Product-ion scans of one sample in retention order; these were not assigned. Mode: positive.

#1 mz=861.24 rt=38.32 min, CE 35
-----
778.01:500
788.50:375
814.60:593
826.48:999
832.57:651
836.85:334
838.55:998
842.58:581
846.51:604
847.68:373
848.69:810
849.63:544
-----

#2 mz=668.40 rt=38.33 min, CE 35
-----
248.06:44
308.23:96
312.23:46
391.29:34
393.35:75
409.29:31
421.31:272
440.30:131
458.39:448
478.38:125
494.42:49
504.39:341
522.35:724
537.41:48
555.39:999
632.42:44
650.38:655
651.44:109
658.11:46
-----

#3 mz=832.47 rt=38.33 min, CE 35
-----
765.14:223
791.76:253
794.27:220
797.91:346
802.18:288
802.95:248
808.00:214
809.71:441
810.62:329
813.95:999
815.02:228
816.12:355
-----

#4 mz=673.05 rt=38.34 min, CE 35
-----
569.19:63
642.24:999
657.52:68
658.61:63
662.76:220
-----

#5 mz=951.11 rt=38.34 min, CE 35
-----
667.54:204
831.38:228
835.31:194
911.63:707
916.13:279
916.92:278
920.91:291
923.30:210
925.45:513
927.80:205
930.71:581
933.03:999
-----

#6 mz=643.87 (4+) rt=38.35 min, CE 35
-----
405.78:292
406.56:120
550.45:91
583.79:108
588.07:999
588.89:108
615.57:109
620.40:179
632.09:121
667.76:210
687.81:189
703.93:161
710.66:85
713.48:131
720.75:95
726.48:714
727.25:89
739.16:286
743.12:83
745.94:131
777.97:196
810.59:682
811.55:226
881.30:521
882.20:266
1892.25:83
1900.71:84
1959.78:716
1968.60:88
1974.38:95
1983.38:157
1988.73:111
1992.07:138
1994.73:201
1997.40:352
1998.60:146
-----

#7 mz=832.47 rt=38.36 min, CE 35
-----
279.22:182
628.38:99
667.72:143
719.82:101
732.45:244
738.72:146
739.69:134
748.80:105
752.88:165
760.04:232
763.51:94
768.72:219
769.67:147
777.71:166
781.38:346
785.65:199
788.18:452
791.66:481
793.82:160
795.25:127
797.81:479
799.72:166
801.66:139
802.54:146
803.99:312
804.96:140
806.13:232
809.01:235
810.10:999
811.17:327
812.19:174
813.40:427
814.39:305
816.76:773
817.92:134
820.00:103
-----

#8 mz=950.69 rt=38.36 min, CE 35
-----
667.49:288
829.70:459
835.38:335
895.98:376
909.13:483
911.34:933
923.19:507
925.33:999
927.82:446
928.65:309
930.69:478
932.72:916
933.40:516
938.43:360
-----

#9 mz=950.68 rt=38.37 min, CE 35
-----
829.92:375
835.49:315
925.50:999
930.70:385
932.56:467
933.26:816
939.20:319
-----

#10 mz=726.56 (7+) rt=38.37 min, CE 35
-----
405.96:76
677.65:40
694.41:49
696.53:73
710.14:76
710.89:44
713.17:999
714.46:66
770.46:43
792.61:43
804.97:61
806.28:47
810.55:250
811.58:123
812.87:90
814.33:53
829.30:135
832.25:55
832.90:116
836.44:91
837.05:66
842.67:81
852.12:52
855.18:164
855.78:190
869.45:55
1916.29:58
1956.75:50
1957.83:95
1958.68:52
1959.32:38
1973.64:132
1980.33:115
1988.59:180
1992.94:77
1994.46:120
-----

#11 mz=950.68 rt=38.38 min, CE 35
-----
667.50:229
829.34:193
835.28:324
911.40:867
912.45:204
916.63:242
920.41:196
923.02:212
925.48:621
928.02:237
930.52:326
932.72:999
933.47:480
-----

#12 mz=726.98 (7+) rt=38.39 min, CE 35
-----
406.05:99
550.55:41
677.74:67
691.22:68
694.32:61
696.26:53
699.88:42
708.35:38
709.90:144
710.60:105
713.13:999
714.26:51
756.55:43
760.21:42
770.26:37
776.47:48
787.26:42
789.33:44
805.95:64
806.99:105
810.54:289
811.56:145
812.73:109
814.99:70
827.20:51
829.10:143
832.62:202
836.56:64
837.28:63
842.90:98
852.38:55
855.47:565
962.59:53
1927.54:43
1946.25:42
1996.03:43
-----

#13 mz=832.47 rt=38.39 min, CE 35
-----
780.99:366
788.34:300
791.66:999
793.93:291
797.67:595
802.42:437
803.26:411
805.74:366
808.87:290
809.97:437
814.11:514
816.50:744
-----

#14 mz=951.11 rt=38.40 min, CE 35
-----
829.47:558
830.73:339
835.35:468
891.81:284
895.91:330
908.98:414
911.65:999
921.64:354
922.93:282
925.27:737
927.59:308
929.86:297
930.66:366
931.94:369
932.81:749
938.63:324
-----

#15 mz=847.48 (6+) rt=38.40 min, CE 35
-----
770.48:341
771.44:213
793.96:245
810.57:879
811.53:475
812.79:285
820.84:262
829.19:179
832.44:264
837.18:163
869.67:175
875.01:152
905.98:157
923.77:145
936.51:481
958.53:178
962.73:775
984.99:156
991.41:149
994.57:163
1001.40:255
1006.71:183
1008.44:288
1013.06:281
1027.97:190
1045.00:164
1068.81:774
1069.53:295
1073.07:158
1896.33:228
1934.07:288
1945.19:999
1966.41:407
1980.53:411
1986.33:464
1995.23:177
-----

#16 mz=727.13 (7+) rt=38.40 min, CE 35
-----
406.01:65
656.56:37
677.85:32
691.43:42
694.18:55
710.45:110
713.15:999
757.43:35
770.13:57
770.82:35
803.21:36
805.09:55
806.29:51
810.54:170
811.63:105
812.76:83
814.46:41
815.07:37
829.22:149
831.71:36
832.66:111
835.04:33
836.69:91
837.30:49
842.93:48
851.92:45
855.35:242
856.19:63
869.93:41
1013.21:33
1796.34:54
1897.26:57
1902.79:79
1905.97:76
1982.44:112
1985.13:68
-----

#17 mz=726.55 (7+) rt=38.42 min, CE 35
-----
406.02:77
696.55:55
710.24:124
710.97:47
713.12:999
714.29:46
716.26:36
760.67:48
770.79:33
776.59:44
805.81:37
806.86:44
810.53:212
811.48:114
812.67:85
814.55:59
815.40:40
829.26:163
832.19:40
832.87:73
836.62:150
842.78:32
851.88:81
855.44:466
869.41:30
962.61:40
1955.27:43
1958.84:131
1973.96:84
1986.18:41
1996.74:363
1999.38:89
-----

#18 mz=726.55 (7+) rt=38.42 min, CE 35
-----
406.12:72
656.59:51
677.69:93
691.29:66
694.28:87
696.48:79
710.25:193
712.66:274
713.28:999
759.75:44
760.42:46
770.26:108
777.95:45
793.03:69
805.30:52
806.36:61
810.58:277
811.53:138
812.74:84
814.99:104
820.72:47
829.00:143
829.69:51
832.48:130
833.37:64
836.98:121
842.80:64
852.11:67
855.49:509
862.21:46
934.12:46
1952.04:53
1963.04:47
1971.80:134
1980.86:47
1993.39:85
-----

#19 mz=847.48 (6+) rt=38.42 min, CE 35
-----
405.93:130
731.22:140
770.31:158
776.54:162
810.63:529
811.53:274
812.90:427
829.15:171
832.41:239
875.53:126
902.38:161
907.60:138
927.42:131
934.24:155
936.57:324
958.26:178
962.51:999
963.27:230
977.70:136
1001.38:171
1009.23:126
1012.70:129
1022.66:132
1027.45:212
1045.46:356
1068.82:551
1069.62:255
1073.00:139
1235.81:146
1902.18:220
1936.88:257
1944.46:147
1986.32:243
1990.80:234
1993.14:337
1995.39:665
-----

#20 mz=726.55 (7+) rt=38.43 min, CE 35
-----
405.92:58
656.89:30
667.98:35
696.41:61
707.18:33
708.33:46
710.32:126
713.16:999
714.44:59
760.30:42
770.40:51
787.32:55
788.77:31
792.64:39
806.89:60
810.54:206
811.59:100
812.82:58
815.00:92
829.27:117
832.33:95
836.62:150
837.75:32
842.83:37
852.13:32
855.32:299
856.10:98
1905.37:38
1918.56:44
1952.93:41
1960.27:31
1976.56:63
1986.13:41
-----

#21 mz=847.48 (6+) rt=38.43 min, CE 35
-----
667.68:78
738.91:99
759.80:127
770.27:170
771.10:124
776.64:90
810.54:436
811.57:221
812.76:239
820.71:79
833.05:81
874.89:81
902.22:124
920.20:74
923.38:151
936.64:86
958.24:139
962.53:621
990.65:101
1001.32:128
1008.67:72
1013.10:88
1027.65:139
1036.21:80
1040.61:100
1045.31:203
1068.53:178
1069.22:362
1235.79:92
1835.17:85
1866.12:242
1951.64:98
1970.90:999
1975.52:154
1976.62:277
1998.00:551
-----

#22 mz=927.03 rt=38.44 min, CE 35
-----
810.55:999
811.55:406
815.44:214
836.77:275
869.18:403
881.31:455
887.72:190
890.89:379
892.42:451
899.97:227
902.95:961
909.07:441
911.49:284
914.02:819
-----

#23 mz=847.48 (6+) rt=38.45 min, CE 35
-----
618.49:217
713.55:161
770.42:230
771.33:243
776.64:210
777.55:179
810.63:901
811.63:509
812.84:474
823.27:168
828.98:204
829.74:220
832.74:500
836.74:216
920.40:220
923.39:292
933.78:183
936.18:210
936.86:226
958.36:278
962.26:345
962.96:909
984.98:191
1001.46:169
1008.78:325
1013.59:180
1027.81:358
1040.40:170
1045.12:252
1045.78:188
1068.98:999
1072.99:207
1115.71:217
1235.79:302
1954.62:371
1963.85:766
-----

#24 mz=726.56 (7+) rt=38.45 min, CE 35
-----
405.93:80
656.55:65
677.58:45
694.34:75
696.42:55
708.46:34
710.15:128
713.12:999
714.53:37
757.34:32
760.08:47
802.94:44
810.04:37
810.65:210
811.61:90
812.89:91
814.91:47
829.21:94
832.28:109
833.12:71
834.95:36
836.01:37
836.65:118
842.94:60
855.42:415
1013.07:39
1927.17:46
1935.84:40
1940.46:44
1972.65:34
1982.03:63
1984.92:44
1986.13:49
1992.15:36
1993.80:126
1998.99:40
-----

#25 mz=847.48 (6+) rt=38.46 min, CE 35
-----
618.55:214
739.20:242
760.35:199
770.35:333
776.45:342
794.36:278
810.64:967
811.63:506
812.74:429
826.15:212
829.18:302
832.72:455
869.19:204
874.83:208
923.11:231
936.48:362
962.42:739
963.03:999
975.51:225
977.41:193
984.71:236
1001.73:320
1008.52:277
1012.41:215
1013.18:316
1027.52:212
1036.28:221
1040.86:201
1045.53:386
1064.40:337
1068.85:982
1235.83:234
1935.56:277
1967.05:275
1975.05:333
1984.74:205
-----

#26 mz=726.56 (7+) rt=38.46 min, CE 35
-----
405.99:84
677.91:50
696.66:52
708.31:55
710.17:142
710.82:84
713.14:999
714.40:72
756.38:56
760.10:48
770.25:100
771.21:57
803.45:41
806.11:80
807.25:61
810.57:256
811.60:100
812.71:92
813.59:40
814.68:87
815.33:65
820.67:54
828.94:77
829.59:116
832.56:53
833.21:137
836.66:174
842.63:69
843.28:45
851.55:53
855.48:357
962.51:72
1826.83:37
1946.08:36
1947.53:48
1994.93:45
-----

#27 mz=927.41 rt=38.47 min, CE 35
-----
810.61:999
811.61:433
869.31:697
880.88:318
890.22:245
892.47:394
898.92:383
902.81:763
903.43:367
909.17:271
911.11:303
913.93:531
-----

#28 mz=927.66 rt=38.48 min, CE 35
-----
809.73:360
810.61:999
811.78:693
848.27:370
860.18:288
880.19:400
891.08:773
902.96:606
914.06:539
915.14:322
-----

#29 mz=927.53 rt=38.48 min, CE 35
-----
810.62:999
811.71:388
847.90:293
869.11:262
881.65:597
892.56:427
898.97:434
899.75:260
902.87:451
908.43:421
909.45:280
913.72:742
-----

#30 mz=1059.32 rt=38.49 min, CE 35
-----
810.61:562
811.57:257
892.78:356
923.71:333
962.61:478
989.91:269
991.67:401
993.59:253
1001.01:268
1001.89:695
1017.64:999
1018.42:413
1027.17:435
1027.94:528
1031.31:363
1038.43:536
1041.61:301
1042.76:262
-----

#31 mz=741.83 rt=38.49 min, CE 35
-----
405.91:170
583.90:198
693.16:184
713.40:173
726.63:167
728.13:173
729.65:313
730.57:263
732.80:999
-----

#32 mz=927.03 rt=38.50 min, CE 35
-----
810.46:999
811.58:291
881.04:582
892.53:423
898.97:374
902.73:999
903.40:290
906.13:269
908.88:557
913.79:634
-----

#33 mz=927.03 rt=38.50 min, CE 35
-----
739.51:248
810.54:999
811.55:323
859.47:252
881.30:637
892.52:600
897.40:331
902.74:526
908.93:560
913.11:216
914.10:318
-----

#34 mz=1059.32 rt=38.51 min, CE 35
-----
810.57:787
811.60:344
892.56:352
923.79:334
962.65:601
963.26:297
991.47:582
1001.52:999
1006.67:515
1017.12:612
1018.01:858
1022.61:371
1025.26:498
1027.05:480
1027.91:906
1038.46:701
1045.88:381
-----

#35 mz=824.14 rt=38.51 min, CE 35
-----
405.91:414
713.37:245
734.87:192
777.77:147
795.21:240
799.76:369
803.42:176
805.37:260
810.65:999
811.67:503
812.67:310
814.19:202
-----

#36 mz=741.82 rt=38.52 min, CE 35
-----
405.83:309
550.47:240
692.55:337
708.06:325
710.88:229
713.48:388
714.39:340
720.20:239
721.91:332
726.85:804
729.89:545
730.91:606
731.72:491
732.72:999
-----

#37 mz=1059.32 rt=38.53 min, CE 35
-----
810.58:546
811.61:204
892.84:211
962.91:227
990.80:377
1001.38:999
1002.33:221
1006.02:229
1017.57:822
1018.35:347
1023.89:294
1024.90:290
1027.14:730
1038.45:346
1039.06:260
1041.72:242
-----

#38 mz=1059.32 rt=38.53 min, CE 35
-----
810.49:443
962.44:529
987.66:294
1001.42:822
1002.26:320
1006.71:322
1017.64:999
1018.57:414
1027.49:843
1038.77:259
1044.81:442
1045.63:465
-----

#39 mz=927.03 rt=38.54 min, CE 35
-----
777.87:245
805.26:351
810.65:999
811.50:299
856.80:278
868.94:348
881.30:340
888.46:265
890.24:306
898.88:697
900.11:310
902.93:978
906.32:252
908.85:459
909.83:251
913.75:803
-----

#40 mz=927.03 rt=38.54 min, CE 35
-----
810.51:697
811.60:470
869.36:306
881.04:532
888.23:253
899.05:210
902.88:392
913.86:999
-----

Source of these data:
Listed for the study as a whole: food metagenome, blank sample
MS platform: LTQ-FT (Thermo Fisher Scientific)
Sample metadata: organism: food metagenome; food: Cheese (Parmesan)
Data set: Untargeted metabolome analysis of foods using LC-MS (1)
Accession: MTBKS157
